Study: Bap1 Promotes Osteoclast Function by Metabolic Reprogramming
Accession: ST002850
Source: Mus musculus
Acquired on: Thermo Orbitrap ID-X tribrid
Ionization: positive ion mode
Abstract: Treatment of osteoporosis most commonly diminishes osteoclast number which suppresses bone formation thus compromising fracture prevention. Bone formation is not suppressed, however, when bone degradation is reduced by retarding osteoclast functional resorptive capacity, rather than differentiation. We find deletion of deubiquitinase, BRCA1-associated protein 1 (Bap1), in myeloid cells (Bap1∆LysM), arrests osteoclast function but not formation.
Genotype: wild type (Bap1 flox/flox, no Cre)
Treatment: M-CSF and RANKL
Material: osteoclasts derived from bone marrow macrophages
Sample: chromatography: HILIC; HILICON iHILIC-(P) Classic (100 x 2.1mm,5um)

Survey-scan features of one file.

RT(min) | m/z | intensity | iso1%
4.95 | 292.103 | 3.7e6 | 12
4.95 | 489.303 | 7.5e5 | 20
4.95 | 294.181 | 6.4e5 | 15
4.95 | 332.095 | 4.3e5 | 13
4.95 | 588.372 | 4.0e5 | 32
4.95 | 322.187 | 3.0e5 | 18
4.95 | 256.082 | 2.3e5 | 14
4.98 | 488.728 | 6.1e6 | 48
4.98 | 212.095 | 1.4e6 | -
4.98 | 116.071 | 1.1e6 | -
4.98 | 182.080 | 2.7e5 | -
4.98 | 332.076 | 2.6e5 | 11
5.03 | 162.112 | 2.5e7 | 12
5.03 | 91.054 | 4.4e5 | -
5.03 | 491.187 | 3.5e5 | 20
5.03 | 349.118 | 2.1e5 | 10
5.06 | 182.081 | 3.2e6 | 8
5.06 | 136.076 | 9.7e5 | 10
5.06 | 165.055 | 6.5e5 | 9
5.06 | 162.117 | 2.8e5 | -
5.06 | 614.387 | 2.2e5 | 23
5.09 | 123.044 | 3.2e5 | -
5.09 | 119.049 | 2.9e5 | 6
5.09 | 162.116 | 2.9e5 | -
5.12 | 417.246 | 5.5e5 | 18
5.12 | 189.123 | 4.0e5 | 10
5.12 | 162.110 | 3.5e5 | -
5.12 | 474.267 | 2.8e5 | 24
5.12 | 118.065 | 2.6e5 | -
5.15 | 113.000 | 2.9e5 | -
5.15 | 415.224 | 2.8e5 | 35
5.15 | 378.941 | 2.5e5 | -
5.21 | 166.053 | 8.0e5 | 6
5.21 | 178.071 | 5.5e5 | 6
5.21 | 320.091 | 3.2e5 | 10
5.21 | 418.719 | 2.7e5 | 39
5.23 | 146.118 | 2.9e6 | 7
5.23 | 160.133 | 6.4e5 | 8
5.23 | 910.923 | 3.1e5 | 78
5.23 | 122.097 | 2.5e5 | -
5.23 | 503.319 | 2.4e5 | 24
5.23 | 636.085 | 2.2e5 | 20
5.26 | 212.095 | 1.6e6 | 6
5.26 | 260.197 | 1.3e6 | 11
5.26 | 288.203 | 9.6e5 | 13
5.32 | 290.135 | 1.2e6 | 11
5.32 | 882.892 | 6.5e5 | 83
5.32 | 359.240 | 4.5e5 | 13
5.35 | 357.250 | 1.2e6 | 16
5.35 | 375.206 | 7.3e5 | 15
5.35 | 402.271 | 4.0e5 | 19
5.35 | 331.234 | 3.2e5 | 17
5.38 | 388.255 | 5.9e5 | 14
5.38 | 128.018 | 4.6e5 | -
5.41 | 126.022 | 1.7e7 | -
5.47 | 375.235 | 7.0e5 | 17
5.47 | 365.113 | 2.6e5 | -
5.50 | 126.022 | 3.4e7 | 0
5.50 | 251.037 | 6.4e6 | 4
5.50 | 501.066 | 4.0e6 | 8
5.50 | 376.051 | 1.7e6 | 5
5.50 | 127.025 | 7.1e5 | -
5.50 | 751.095 | 5.6e5 | 20
5.50 | 876.110 | 3.4e5 | 30
5.50 | 518.093 | 2.6e5 | -
5.50 | 127.021 | 2.3e5 | -
5.53 | 626.081 | 2.8e6 | 13
5.53 | 446.272 | 7.2e5 | 20
5.53 | 108.011 | 4.6e5 | -
5.58 | 120.066 | 4.2e6 | 4
5.58 | 102.055 | 7.0e5 | 4
5.58 | 74.060 | 6.0e5 | -
5.58 | 495.110 | 3.4e5 | -
5.58 | 347.229 | 2.7e5 | 20
5.58 | 168.077 | 2.5e5 | -
5.61 | 359.204 | 2.3e5 | 17
5.64 | 598.100 | 4.6e5 | 12
5.64 | 258.110 | 2.8e5 | -
5.64 | 723.115 | 2.6e5 | -
5.64 | 288.203 | 2.5e5 | 15
5.67 | 348.070 | 1.8e7 | 12
5.67 | 136.062 | 3.9e5 | -
5.67 | 559.158 | 3.9e5 | 20
5.67 | 349.068 | 3.0e5 | -
5.70 | 274.187 | 8.7e5 | 13
5.70 | 695.134 | 4.0e5 | 26
5.70 | 260.197 | 2.8e5 | -
5.70 | 102.128 | 2.5e5 | -
5.70 | 402.271 | 2.3e5 | 23
5.73 | 497.278 | 3.7e5 | 48
5.76 | 246.181 | 7.6e5 | 11
5.76 | 345.225 | 7.2e5 | 15
5.76 | 132.066 | 5.7e5 | -
5.76 | 326.108 | 2.4e5 | -
5.76 | 450.233 | 2.1e5 | 37
5.78 | 148.060 | 4.3e6 | 12
5.78 | 317.218 | 2.9e5 | 14
5.81 | 130.050 | 2.2e6 | 4
5.81 | 84.044 | 1.3e6 | 3
5.81 | 388.255 | 5.7e5 | 18
5.84 | 148.060 | 1.2e7 | 4
5.84 | 308.091 | 4.6e6 | 9
5.84 | 90.055 | 3.1e6 | 4
5.84 | 156.077 | 7.2e5 | -
5.84 | 102.055 | 6.0e5 | -
5.84 | 110.071 | 2.3e5 | -
5.90 | 90.055 | 5.2e6 | 2
5.90 | 114.066 | 1.3e6 | -
5.90 | 132.074 | 1.2e6 | -
5.90 | 132.073 | 8.0e5 | -
5.93 | 132.077 | 1.6e8 | 5
5.93 | 133.080 | 7.7e6 | 1
5.93 | 133.074 | 1.5e6 | 4
5.93 | 263.146 | 1.2e6 | 10
5.93 | 104.107 | 7.0e5 | -
5.93 | 173.478 | 3.0e5 | -
5.96 | 132.077 | 1.5e8 | 5
5.96 | 258.110 | 3.9e7 | 9
5.96 | 110.027 | 2.0e6 | -
5.96 | 389.180 | 1.7e6 | 12
5.96 | 515.213 | 6.1e5 | -
5.96 | 362.084 | 4.3e5 | -
5.96 | 280.092 | 3.1e5 | -
5.96 | 284.106 | 2.5e5 | -
5.98 | 132.080 | 1.3e6 | -
5.98 | 132.081 | 5.5e5 | -
5.98 | 132.082 | 3.7e5 | -
5.98 | 258.119 | 2.5e5 | -
6.01 | 148.061 | 2.0e6 | -
6.04 | 129.066 | 4.1e5 | -
6.07 | 130.050 | 1.7e6 | -
6.07 | 570.325 | 3.7e5 | 27
6.10 | 147.076 | 8.1e6 | -
6.10 | 134.045 | 2.6e6 | 4
6.13 | 664.117 | 5.2e6 | 21
6.13 | 133.061 | 7.4e5 | -
6.13 | 88.039 | 3.3e5 | -
6.13 | 90.091 | 2.1e5 | -
6.16 | 147.076 | 1.4e7 | 5
6.16 | 84.044 | 1.3e6 | 3
6.19 | 130.050 | 7.6e6 | -
6.19 | 146.092 | 4.5e5 | -
6.22 | 212.095 | 9.6e5 | 7
6.25 | 271.153 | 3.8e6 | 26
6.25 | 541.298 | 1.3e6 | 26
6.28 | 90.055 | 4.0e6 | 2
6.28 | 104.071 | 1.5e6 | 3
6.28 | 87.044 | 5.4e5 | 3
6.28 | 86.060 | 3.5e5 | -
6.31 | 405.209 | 2.3e5 | 13
6.34 | 184.073 | 8.7e6 | 5
6.37 | 132.077 | 3.2e6 | -
6.37 | 325.043 | 1.5e6 | 8
6.37 | 106.050 | 6.0e5 | -
6.40 | 102.128 | 2.6e5 | -
6.43 | 90.055 | 5.6e5 | -
6.43 | 304.162 | 2.1e5 | 12
6.49 | 216.063 | 2.1e6 | 4
6.49 | 203.114 | 1.8e6 | 6
6.49 | 483.293 | 7.5e5 | 22
6.49 | 276.155 | 3.0e5 | 13
6.49 | 431.119 | 2.3e5 | 10
6.52 | 212.095 | 1.3e6 | 6
6.52 | 92.037 | 4.9e5 | -
6.52 | 428.261 | 3.1e5 | 18
6.52 | 402.235 | 2.6e5 | 14
6.52 | 198.053 | 2.4e5 | -
6.55 | 279.150 | 4.3e5 | 19
6.55 | 175.108 | 2.5e5 | -
6.58 | 132.077 | 2.1e6 | -
6.58 | 122.096 | 3.8e5 | -
6.58 | 317.193 | 3.6e5 | 14
6.61 | 144.982 | 3.2e5 | -
6.64 | 102.128 | 3.3e5 | 8
6.70 | 102.128 | 3.9e5 | 6
6.76 | 608.089 | 5.7e5 | 17
6.76 | 92.037 | 4.5e5 | -
6.79 | 212.043 | 3.5e5 | -
6.82 | 212.095 | 8.6e5 | -
6.85 | 142.026 | 9.1e5 | 2
6.88 | 315.203 | 2.4e5 | 14
6.91 | 615.155 | 8.5e5 | 23
6.91 | 142.026 | 7.7e5 | 2
6.94 | 324.059 | 9.8e5 | 9
6.97 | 246.156 | 1.2e6 | 8
6.97 | 212.095 | 9.0e5 | -
6.97 | 112.051 | 2.6e5 | -
7.04 | 218.150 | 1.6e6 | 9
7.04 | 428.037 | 2.4e5 | 14
7.10 | 432.220 | 4.4e5 | 18
7.13 | 262.151 | 8.8e5 | 8
7.19 | 234.145 | 5.7e5 | 9
7.19 | 301.187 | 3.0e5 | 13
7.22 | 144.982 | 3.6e5 | -
7.22 | 447.068 | 2.1e5 | 11
7.29 | 349.183 | 3.4e5 | 12
7.35 | 132.077 | 9.2e5 | -
7.35 | 321.177 | 3.3e5 | 12
7.38 | 212.095 | 8.0e5 | -
7.38 | 584.089 | 6.9e5 | 16
7.38 | 405.009 | 4.7e5 | 9
7.41 | 399.144 | 5.1e5 | 15
7.44 | 364.065 | 1.1e6 | 10
7.48 | 276.155 | 8.8e5 | 10
7.48 | 122.096 | 4.7e5 | -
7.48 | 144.982 | 3.3e5 | -
7.51 | 204.134 | 3.6e5 | 9
7.54 | 132.077 | 7.0e5 | -
7.67 | 88.112 | 2.9e5 | -
7.67 | 427.095 | 2.2e5 | 14
7.89 | 122.096 | 4.7e5 | -
7.98 | 242.642 | 4.9e5 | 22
8.01 | 144.982 | 3.4e5 | -
8.14 | 613.159 | 7.6e6 | 23
8.16 | 212.095 | 8.3e5 | -
8.19 | 353.211 | 5.2e5 | 36
8.23 | 176.971 | 3.2e5 | -
8.29 | 212.095 | 8.4e5 | -
8.29 | 709.935 | 2.6e5 | 4
8.29 | 710.078 | 2.4e5 | -
8.29 | 709.791 | 2.1e5 | 10
8.35 | 104.107 | 2.9e5 | -
8.38 | 176.971 | 4.9e5 | -
8.48 | 104.107 | 1.7e7 | 2
8.51 | 92.037 | 3.0e5 | -
8.54 | 104.107 | 2.8e7 | 0
8.54 | 105.110 | 1.8e6 | 2
8.57 | 104.107 | 3.1e7 | 0
8.60 | 104.107 | 2.6e7 | 0
8.64 | 105.110 | 1.7e6 | 2
8.64 | 260.197 | 7.7e5 | 10
8.64 | 122.096 | 4.3e5 | -
8.64 | 144.982 | 3.0e5 | -
8.67 | 104.107 | 1.7e7 | 0
8.70 | 352.935 | 2.2e5 | -
8.82 | 122.096 | 5.0e5 | -
8.82 | 92.037 | 2.9e5 | -
8.82 | 265.112 | 2.8e5 | 11
8.86 | 144.982 | 3.8e5 | -
8.86 | 92.037 | 3.2e5 | -
8.92 | 132.077 | 1.9e6 | -
8.92 | 268.104 | 3.8e5 | -
8.92 | 212.095 | 3.8e5 | -
8.92 | 258.110 | 2.4e5 | -
8.92 | 114.066 | 2.3e5 | -
8.95 | 98.071 | 2.2e5 | -
8.98 | 176.971 | 4.9e5 | -
9.05 | 76.076 | 2.3e5 | -
9.17 | 76.076 | 4.1e5 | 3
9.21 | 122.096 | 4.8e5 | -
9.24 | 203.150 | 4.6e5 | 8
9.36 | 212.095 | 2.2e5 | -
9.46 | 92.037 | 2.7e5 | -
9.49 | 357.250 | 2.1e5 | 19
9.59 | 122.096 | 5.0e5 | -
9.59 | 144.982 | 3.7e5 | -
9.65 | 144.982 | 3.5e5 | -
9.65 | 115.087 | 2.4e5 | -
9.68 | 122.097 | 5.3e5 | -
9.68 | 92.037 | 2.9e5 | -
9.68 | 212.095 | 2.3e5 | -
9.85 | 92.037 | 2.7e5 | -
9.85 | 123.055 | 2.3e5 | -
9.91 | 212.095 | 2.2e5 | -
10.04 | 122.097 | 4.9e5 | -
10.04 | 144.982 | 3.0e5 | -
10.13 | 92.037 | 2.5e5 | -
10.16 | 98.071 | 2.6e5 | -
10.20 | 115.087 | 2.3e5 | 5
10.23 | 122.097 | 4.9e5 | -
10.26 | 176.971 | 3.8e5 | -
10.29 | 257.933 | 6.4e5 | -
10.33 | 144.982 | 3.3e5 | -
10.33 | 98.071 | 2.3e5 | -
10.39 | 98.071 | 2.2e5 | -
10.49 | 130.086 | 2.4e5 | 6
10.49 | 115.087 | 2.1e5 | -
10.52 | 92.037 | 2.4e5 | -
10.65 | 175.119 | 2.6e6 | 0
10.71 | 175.119 | 5.2e6 | 0
10.71 | 176.122 | 3.2e5 | 2
10.80 | 122.097 | 4.5e5 | -
10.80 | 98.071 | 2.3e5 | -
10.93 | 98.071 | 2.4e5 | -
10.96 | 122.097 | 4.8e5 | -
11.00 | 144.982 | 3.4e5 | -
11.06 | 144.982 | 3.3e5 | -
11.09 | 122.097 | 4.9e5 | -
11.25 | 98.071 | 2.6e5 | -
11.35 | 176.971 | 3.9e5 | -
11.35 | 144.982 | 3.7e5 | -
11.35 | 138.091 | 2.1e5 | -
11.48 | 98.071 | 2.2e5 | -
11.54 | 176.971 | 3.7e5 | -
11.61 | 98.071 | 2.3e5 | -
11.67 | 128.954 | 4.5e5 | -
11.77 | 234.918 | 2.1e6 | 4
11.77 | 122.097 | 4.6e5 | -
11.83 | 128.954 | 1.3e7 | 1
11.83 | 234.918 | 3.9e6 | 2
11.83 | 274.910 | 3.3e6 | 2
11.83 | 168.946 | 2.1e6 | 1
11.83 | 340.882 | 1.6e6 | 4
11.83 | 144.928 | 6.8e5 | -
11.83 | 380.875 | 5.7e5 | 3
11.83 | 424.864 | 3.7e5 | 5
11.83 | 402.882 | 3.3e5 | 6
11.83 | 446.846 | 2.9e5 | 5
11.83 | 318.900 | 2.9e5 | 5
11.88 | 356.856 | 6.6e5 | 3
11.88 | 396.849 | 2.6e5 | -
11.88 | 78.956 | 2.2e5 | -
11.91 | 250.892 | 1.8e6 | 2
11.91 | 290.884 | 1.4e6 | 2
11.91 | 200.894 | 3.1e5 | 2
11.91 | 162.899 | 2.1e5 | -
11.94 | 144.928 | 4.7e6 | 1
11.94 | 160.901 | 3.8e6 | -
11.94 | 184.920 | 9.8e5 | 1
11.94 | 372.830 | 3.6e5 | 3
11.97 | 266.866 | 1.3e6 | 2
11.97 | 306.858 | 8.4e5 | 2
11.97 | 78.956 | 5.6e5 | -
11.97 | 388.804 | 2.1e5 | 5
12.00 | 282.840 | 7.2e5 | 2
12.00 | 200.894 | 6.4e5 | 1
12.00 | 162.900 | 6.0e5 | -
12.00 | 322.832 | 4.6e5 | 2
12.03 | 176.875 | 1.2e6 | 1
12.03 | 94.930 | 5.8e5 | -
12.06 | 122.097 | 4.4e5 | -
12.28 | 144.982 | 3.5e5 | -
12.28 | 98.071 | 2.2e5 | -
12.31 | 122.097 | 4.6e5 | -
12.51 | 144.982 | 3.5e5 | -
12.51 | 98.071 | 2.3e5 | -
12.57 | 212.095 | 2.1e5 | -
12.60 | 122.097 | 4.5e5 | -
12.60 | 98.071 | 2.2e5 | -
12.77 | 176.971 | 3.9e5 | -
12.83 | 122.097 | 4.5e5 | -
12.83 | 144.982 | 3.4e5 | -
12.83 | 98.071 | 2.4e5 | -
12.89 | 212.095 | 2.3e5 | -
13.12 | 176.971 | 4.1e5 | -
13.25 | 122.097 | 4.1e5 | -
13.25 | 144.982 | 3.2e5 | -
13.28 | 176.971 | 4.2e5 | -
13.28 | 212.095 | 2.4e5 | -
13.31 | 144.982 | 3.3e5 | -
13.60 | 212.095 | 2.5e5 | -
13.64 | 176.971 | 4.1e5 | -
13.64 | 144.982 | 3.3e5 | -
13.73 | 98.071 | 2.1e5 | -
13.77 | 144.982 | 3.8e5 | -
13.86 | 212.095 | 3.6e5 | -
13.90 | 203.085 | 5.5e6 | 18
13.90 | 176.971 | 5.3e5 | -
13.90 | 122.097 | 4.8e5 | -
13.99 | 144.982 | 2.5e5 | -
14.25 | 122.097 | 2.7e5 | -
14.29 | 212.095 | 2.9e5 | -
14.55 | 123.055 | 2.1e5 | -
14.62 | 176.971 | 5.0e5 | -
14.71 | 212.095 | 3.5e5 | -
14.84 | 176.971 | 5.3e5 | -
14.84 | 123.055 | 2.3e5 | -
15.01 | 212.095 | 3.9e5 | -
15.10 | 122.097 | 2.3e5 | -
15.23 | 144.982 | 2.2e5 | -
15.33 | 176.971 | 4.5e5 | -
15.46 | 122.097 | 3.6e5 | -
15.52 | 176.971 | 4.9e5 | -
15.52 | 212.095 | 3.6e5 | -
15.52 | 144.982 | 3.0e5 | -
15.52 | 123.055 | 2.2e5 | -
15.59 | 122.097 | 5.1e5 | -
15.75 | 176.971 | 4.2e5 | -
15.78 | 122.097 | 4.9e5 | -
15.81 | 144.982 | 3.0e5 | -
15.88 | 122.097 | 5.3e5 | -
15.91 | 212.095 | 3.2e5 | -
15.94 | 144.982 | 3.4e5 | -
15.94 | 98.071 | 2.1e5 | -
